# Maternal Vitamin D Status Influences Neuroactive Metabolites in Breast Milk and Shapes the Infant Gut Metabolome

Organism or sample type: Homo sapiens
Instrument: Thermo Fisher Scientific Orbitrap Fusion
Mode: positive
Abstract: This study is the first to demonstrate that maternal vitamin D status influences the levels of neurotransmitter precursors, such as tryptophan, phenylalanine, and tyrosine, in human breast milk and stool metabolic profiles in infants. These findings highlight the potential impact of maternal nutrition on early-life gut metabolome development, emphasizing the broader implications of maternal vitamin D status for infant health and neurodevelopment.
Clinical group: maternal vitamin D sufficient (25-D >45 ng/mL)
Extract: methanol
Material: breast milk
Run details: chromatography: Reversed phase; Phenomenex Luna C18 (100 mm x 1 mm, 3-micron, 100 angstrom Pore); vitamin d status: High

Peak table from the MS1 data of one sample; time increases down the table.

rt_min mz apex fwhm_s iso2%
15.72 244.2271 1.3e4 7 -
15.73 136.0324 1.6e4 2 -
15.75 188.1645 5.8e4 8 -
15.75 179.1067 3.3e4 18 -
15.75 137.0185 2.7e4 19 -
15.75 109.0107 1.5e4 17 -
15.78 137.0209 5.8e4 18 -
15.79 373.1364 7.2e4 8 -
15.79 327.1126 5.5e4 6 -
15.79 255.0638 3.3e4 8 -
15.79 136.0412 1.5e4 7 -
15.79 136.0031 1.3e4 3 -
15.80 229.0395 5.3e4 8 -
15.81 315.2641 4.6e4 7 -
15.83 288.2896 9.2e4 17 -
15.83 381.2480 1.6e4 19 -
15.85 371.3006 8.2e4 9 -
15.85 371.3647 2.1e4 8 -
15.85 136.0325 2.1e4 8 -
15.85 506.3292 1.5e4 14 -
15.86 371.2273 2.3e4 16 -
15.86 231.2512 3.9e4 8 -
15.88 244.2634 2.4e4 16 -
15.89 140.0528 1.6e4 36 -
15.93 371.3006 7.0e4 7 -
15.95 369.3191 1.5e4 3 -
15.97 371.2638 1.7e4 3 -
16.00 371.3007 7.3e4 4 -
16.02 371.2627 2.0e4 2 -
16.02 309.2086 1.3e4 105 -
16.03 173.1648 6.5e4 9 -
16.03 371.3398 2.8e4 6 -
16.04 371.2920 2.3e4 3 -
16.06 371.3006 8.2e4 8 -
16.09 371.3288 9.4e4 128 -
16.09 129.0699 1.5e4 13 -
16.09 165.9829 1.8e4 15 -
16.09 304.2845 1.6e4 9 -
16.10 136.0244 2.0e4 4 -
16.10 123.0805 1.5e4 35 -
16.12 180.1383 1.7e4 8 -
16.14 136.0184 2.0e4 3 -
16.15 371.3618 1.4e4 4 -
16.16 371.2648 1.7e4 3 -
16.23 371.3443 1.7e4 8 -
16.24 371.3317 7.4e4 4 -
16.24 371.3398 2.0e4 8 -
16.25 170.1540 2.4e4 8 -
16.25 371.3666 1.7e4 18 -
16.26 371.3006 8.2e4 6 -
16.27 371.2836 1.4e4 5 -
16.27 371.3480 1.3e4 19 -
16.29 371.4011 1.3e4 7 -
16.31 371.3006 7.6e4 9 -
16.34 162.1026 7.2e4 15 -
16.34 202.1438 2.3e4 8 -
16.34 117.0699 9.0e4 12 -
16.36 541.9824 4.4e4 58 -
16.37 500.9559 6.7e4 62 -
16.39 244.1907 4.0e4 8 -
16.40 226.1801 4.1e4 8 -
16.42 129.0546 1.1e5 4 -
16.42 371.3350 4.5e4 3 -
16.42 299.3056 4.1e4 8 -
16.43 371.2926 2.3e4 10 -
16.43 449.2012 1.3e4 7 -
16.44 371.2842 1.3e4 6 -
16.46 371.3006 8.4e4 11 -
16.48 136.0757 1.3e4 59 -
16.49 313.3212 3.3e4 7 -
16.50 403.0921 3.4e4 15 -
16.50 371.3655 2.0e4 17 -
16.51 180.1383 2.4e4 8 -
16.51 372.3038 1.8e4 21 -
16.51 526.0101 1.5e4 80 -
16.51 221.0743 9.1e4 10 -
16.52 371.3503 1.5e4 22 -
16.54 371.3447 1.5e4 25 -
16.54 213.1486 1.4e4 16 -
16.57 148.0869 3.4e4 17 -
16.57 371.3701 1.3e4 4 -
16.59 295.2267 6.1e4 9 -
16.59 348.2744 1.5e4 11 -
16.60 545.9782 3.9e4 57 -
16.61 277.2161 1.5e4 9 -
16.62 329.3162 3.6e4 7 -
16.62 313.2372 1.3e4 13 -
16.63 117.0910 4.9e4 9 -
16.63 195.1380 4.0e4 13 -
16.64 442.3370 1.4e4 16 -
16.65 371.3389 2.3e4 3 -
16.65 504.9515 1.3e4 42 -
16.66 425.3105 2.2e4 14 -
16.67 502.9562 3.0e4 56 -
16.67 186.1309 2.1e4 95 -
16.67 304.0617 2.0e4 62 -
16.67 371.3004 7.4e4 6 -
16.67 139.1118 3.4e4 14 -
16.68 214.1801 1.8e4 16 -
16.69 371.3363 3.2e4 5 -
16.73 371.3006 7.3e4 4 -
16.73 217.9566 7.1e4 63 -
16.74 371.2624 1.9e4 10 -
16.74 371.2889 1.6e4 2 -
16.75 301.0630 1.7e4 41 -
16.77 185.1173 1.3e4 78 -
16.77 371.3441 1.4e4 5 -
16.79 371.3006 6.4e4 8 -
16.80 228.2685 3.6e4 8 -
16.85 166.0699 1.8e4 10 -
16.86 371.3395 2.4e4 4 -
16.86 283.0570 1.6e4 9 -
16.86 387.3214 1.4e4 8 -
16.87 229.1200 8.2e4 10 -
16.87 218.1238 4.4e4 7 -
16.87 452.1882 3.5e4 7 -
16.87 403.3028 2.2e4 8 -
16.88 291.0889 9.1e4 9 47
16.88 143.5587 7.2e4 10 -
16.88 583.4533 5.3e4 13 -
16.88 210.1377 2.9e4 6 -
16.88 234.0432 1.7e4 10 -
16.88 308.1994 1.5e4 10 -
16.89 230.0474 7.0e4 10 -
16.89 144.5589 6.7e4 8 -
16.89 208.1907 5.5e4 10 -
16.89 219.1240 5.2e4 6 -
16.89 281.0601 5.2e4 10 -
16.89 434.2322 4.2e4 6 -
16.89 165.0722 4.0e4 8 -
16.89 381.3206 3.0e4 6 -
16.89 145.5566 2.8e4 8 -
16.89 283.0606 2.2e4 9 -
16.89 309.1996 1.6e4 10 -
16.89 275.1165 1.6e4 10 -
16.89 396.2952 1.4e4 10 -
16.89 145.0606 1.4e4 8 -
16.89 261.1275 1.3e4 8 -
16.89 232.0478 4.5e4 10 -
16.89 609.0592 3.8e4 10 73
16.89 135.5725 2.4e4 8 -
16.89 220.1217 2.4e4 6 -
16.89 295.0847 1.9e4 9 -
16.89 286.0866 1.4e4 10 -
16.91 371.3005 8.1e4 8 -
16.91 316.3209 5.1e4 30 -
16.91 373.2193 3.0e4 12 -
16.91 191.1695 1.5e4 6 -
16.94 351.2377 4.3e4 13 -
16.94 205.1434 1.9e4 8 -
16.94 371.3477 1.4e4 9 -
16.95 129.0546 1.1e5 3 -
16.95 368.2644 2.6e4 13 -
16.97 371.2605 1.5e4 3 -
16.98 238.0737 1.8e4 12 -
16.98 371.2829 1.5e4 12 -
16.98 371.3651 1.6e4 16 -
17.01 545.9534 2.0e4 31 -
17.01 371.3522 1.3e4 23 -
17.01 237.1485 1.6e4 21 -
17.01 371.2620 1.3e4 5 -
17.03 251.1641 3.3e4 9 -
17.05 371.3354 4.3e4 4 -
17.07 155.1067 2.6e4 22 -
17.09 272.2947 2.2e4 20 -
17.09 372.3033 1.7e4 3 -
17.13 165.9829 2.3e4 79 -
17.14 372.3036 1.6e4 5 -
17.14 257.2223 2.7e4 8 -
17.17 258.2791 8.9e4 8 -
17.18 371.2927 2.3e4 10 -
17.18 369.3187 1.4e4 13 -
17.19 371.3006 7.5e4 18 -
17.22 261.1097 4.5e4 9 -
17.23 163.0754 6.8e4 25 -
17.25 239.1277 6.6e4 10 -
17.27 371.2273 2.2e4 13 -
17.28 171.9930 1.9e4 122 -
17.29 371.3008 7.8e4 8 -
17.32 371.3660 1.8e4 10 -
17.34 372.3037 1.8e4 14 -
17.38 330.9096 2.1e4 7 -
17.38 227.1278 1.6e4 48 -
17.39 332.9065 1.4e4 8 -
17.44 129.0546 1.1e5 4 -
17.45 372.3018 1.7e4 15 -
17.48 229.1434 1.6e4 13 -
17.48 150.0372 1.5e4 12 -
17.49 535.2378 1.3e4 8 -
17.52 211.1329 4.2e4 10 -
17.54 293.2110 2.1e4 11 -
17.54 329.2322 1.8e4 10 -
17.55 157.1223 1.9e4 11 -
17.57 311.2216 4.8e4 10 -
17.59 371.3005 9.0e4 9 -
17.59 176.1182 6.3e4 19 -
17.59 371.2656 1.7e4 3 -
17.59 371.3685 1.6e4 11 -
17.62 240.2321 8.1e4 8 -
17.62 225.0546 1.3e4 8 -
17.62 129.0546 1.1e5 3 -
17.63 280.7353 5.2e4 10 -
17.63 327.3369 3.5e4 8 -
17.63 211.1329 2.1e4 26 -
17.64 227.9828 3.2e4 606 -
17.67 281.2370 1.5e4 9 -
17.68 371.3641 2.2e4 9 -
17.70 129.0546 1.1e5 2 -
17.70 223.0964 2.2e4 12 -
17.71 341.3526 4.1e4 8 -
17.71 184.1696 1.8e4 9 -
17.73 205.1434 1.6e4 9 -
17.73 371.2624 1.5e4 10 -
17.73 158.9861 6.7e4 711 -
17.74 372.3009 1.7e4 24 -
17.75 110.0201 7.5e4 424 -
17.75 293.7431 1.3e4 8 -
17.76 371.3655 1.8e4 13 -
17.80 228.1958 8.2e4 16 -
17.80 371.3382 3.1e4 10 -
17.81 129.0546 1.1e5 3 -
17.81 371.2670 1.3e4 8 -
17.81 371.3487 1.3e4 19 -
17.82 429.2479 3.6e4 9 -
17.83 371.3007 9.2e4 19 -
17.85 198.1852 1.9e4 14 -
17.86 357.3476 5.4e4 8 -
17.88 329.0920 2.1e4 7 -
17.92 371.2634 1.6e4 5 -
17.98 397.3242 4.6e4 55 -
17.99 279.0933 3.6e4 8 -
18.00 516.2373 2.2e4 115 -
18.00 371.3663 1.3e4 7 -
18.02 371.3005 8.7e4 11 -
18.02 143.9809 1.8e4 503 -
18.04 371.2657 1.8e4 4 -
18.05 176.1182 8.2e4 9 -
18.05 313.2372 6.9e4 15 -
18.05 409.2793 1.6e4 13 -
18.06 165.9829 2.6e4 43 -
18.06 201.9757 1.6e4 84 -
18.06 449.1483 1.4e4 52 -
18.07 295.2267 1.6e4 26 -
18.08 371.3662 1.7e4 2 -
18.10 112.5195 1.3e4 8 -
18.11 426.3058 1.7e4 13 -
18.12 371.3445 1.3e4 12 -
18.13 293.1088 1.5e4 7 -
18.14 342.1208 2.3e4 8 -
18.15 371.3010 8.5e4 13 -
18.15 339.1127 2.3e4 9 -
18.15 167.9820 1.4e4 112 -
18.16 340.1205 1.9e4 8 -
18.16 314.0001 1.3e4 10 -
18.17 165.9829 2.8e4 65 -
18.18 159.1573 3.4e4 10 -
18.21 371.2865 1.5e4 11 -
18.22 187.9596 2.4e4 208 -
18.24 371.2631 1.8e4 9 -
18.25 402.3574 3.9e4 9 -
18.29 371.4017 1.4e4 21 -
18.30 216.1958 4.2e4 8 -
18.30 371.3475 1.4e4 6 -
18.32 285.3345 3.5e4 8 -
18.32 372.3037 2.0e4 23 -
18.33 289.2161 2.2e4 9 -
18.35 371.2674 1.4e4 9 -
18.37 255.1591 2.5e4 14 -
18.39 371.3388 2.3e4 6 -
18.41 129.0546 1.1e5 4 -
18.41 371.3424 1.9e4 7 -
18.42 371.3651 1.8e4 11 -
18.42 369.3188 1.4e4 8 -
18.43 371.3006 8.1e4 12 -
18.43 250.2094 2.0e4 10 -
18.44 271.1879 8.3e4 10 -
18.44 294.2638 3.8e4 10 -
18.46 371.3495 1.4e4 16 -
18.47 504.9516 1.9e4 34 -
18.49 172.1696 3.2e4 10 -
18.49 295.7542 1.7e4 8 -
18.51 100.5100 6.4e4 749 -
18.51 216.1383 2.1e4 9 -
18.51 225.1961 1.7e4 12 -
18.51 588.4934 1.6e4 11 -
18.51 371.3007 8.8e4 15 -
18.51 371.4002 1.4e4 21 -
18.51 517.0001 1.3e4 35 -
18.52 502.9562 4.4e4 60 -
18.52 225.1485 3.4e4 10 -
18.52 371.3442 1.8e4 4 -
18.54 371.3289 1.0e5 62 -
18.54 129.0699 1.7e4 13 -
18.55 371.3401 1.6e4 8 -
18.56 369.3186 1.3e4 7 -
18.60 371.3659 1.9e4 13 -
18.63 541.9824 4.7e4 57 -
18.63 545.9534 3.0e4 36 -
18.65 372.3037 1.9e4 7 -
18.65 371.2609 1.8e4 7 -
18.65 307.2267 1.6e4 9 -
18.68 500.9559 6.9e4 62 -
18.68 297.2423 2.3e4 14 -
18.68 517.9586 2.2e4 34 -
18.68 279.2318 1.4e4 18 -
18.70 371.3009 1.1e5 6 -
18.71 333.2634 4.7e4 9 -
18.71 153.1274 1.6e4 28 -
18.72 545.9782 5.8e4 64 -
18.78 371.3360 4.0e4 9 -
18.79 225.1121 1.3e4 15 -
18.80 112.5196 1.4e4 5 -
18.81 190.1339 7.8e4 11 -
18.81 371.3666 2.1e4 5 -
18.85 112.9669 2.7e4 742 -
18.85 167.9986 1.9e4 410 -
18.85 215.9783 1.7e4 27 -
18.88 484.9835 2.5e4 15 -
18.88 167.0128 2.0e4 11 -
18.88 499.9590 1.6e4 10 -
18.89 526.0100 3.9e4 14 -
18.89 283.0704 2.1e4 11 -
18.89 372.3036 2.0e4 17 -
18.89 355.3684 1.6e4 9 -
18.89 408.9477 1.4e4 7 -
18.91 257.0708 7.6e4 10 -
18.91 326.0922 2.5e4 11 -
18.91 381.1797 1.8e4 7 -
18.92 283.0950 8.6e4 9 -
18.92 281.0946 2.8e4 8 -
18.92 298.0973 1.4e4 9 -
18.92 145.1012 1.3e4 16 -
18.93 256.1123 1.4e4 9 -
18.99 369.3838 2.4e4 11 -
18.99 172.1696 1.9e4 20 -
19.00 371.3006 9.5e4 13 -
19.03 226.1226 2.2e4 9 -
19.10 371.3444 1.4e4 5 -
19.12 371.3006 8.3e4 6 -
19.12 371.3033 2.6e4 3 -
19.13 385.3784 2.0e4 10 -
19.13 273.2060 1.5e4 12 -
19.16 331.2478 5.1e4 11 -
19.17 198.1852 2.8e4 12 -
19.19 177.0546 5.0e4 12 -
19.19 223.0964 3.9e4 13 -
19.19 313.2372 3.9e4 10 -
19.19 295.2267 3.0e4 11 -
19.21 111.5220 3.2e4 174 -
19.26 371.3007 9.4e4 8 -
19.26 371.3667 1.8e4 14 -
19.27 139.0179 2.4e4 578 -
19.28 112.5197 1.5e4 16 -
19.36 371.3010 7.9e4 7 -
19.37 369.3186 1.6e4 4 -
19.38 309.1696 1.6e4 10 -
19.38 371.4013 1.5e4 21 -
19.39 251.2005 2.6e4 16 -
19.41 201.9757 1.3e4 68 -
19.41 372.3022 1.9e4 17 -
19.44 249.1849 1.6e4 14 -
19.49 369.3192 1.3e4 4 -
19.50 371.3676 2.2e4 5 -
19.52 430.3886 3.2e4 9 -
19.53 371.3008 9.5e4 10 -
19.53 286.1437 3.9e4 8 -
19.54 179.1067 3.8e4 14 -
19.54 268.2634 4.3e4 9 -
19.55 307.6912 1.9e4 45 -
19.57 371.3010 9.7e4 15 -
19.58 371.2642 2.0e4 12 -
19.60 252.1230 3.7e4 9 -
19.62 371.2927 2.5e4 6 -
19.63 233.9924 1.9e4 10 -
19.64 251.0001 7.5e4 12 63
19.64 374.0627 2.8e4 8 -
19.64 372.0657 2.6e4 11 -
19.64 232.9941 2.0e4 12 -
19.65 471.9300 1.4e4 10 -
19.66 348.9901 1.3e4 7 -
19.68 372.3023 1.7e4 11 -
19.69 313.3657 4.4e4 10 -
19.73 341.1283 2.4e4 10 -
19.73 193.0853 2.3e4 7 -
19.74 229.1798 1.5e4 11 -
19.76 371.3007 7.9e4 9 -
19.76 371.2925 2.4e4 5 -
19.77 188.0005 1.6e4 7 -
19.78 184.0051 5.1e4 12 -
19.78 463.3273 2.1e4 16 -
19.78 215.5928 1.6e4 2 -
19.79 588.3975 1.7e4 14 -
19.79 338.6843 1.4e4 5 -
19.80 371.4021 1.5e4 7 -
19.81 339.6848 2.3e4 7 -
19.82 371.3281 9.3e4 4 -
19.82 437.3118 9.1e4 12 -
19.82 216.6121 2.7e4 9 -
19.82 402.2487 1.8e4 9 -
19.82 254.1184 1.5e4 9 -
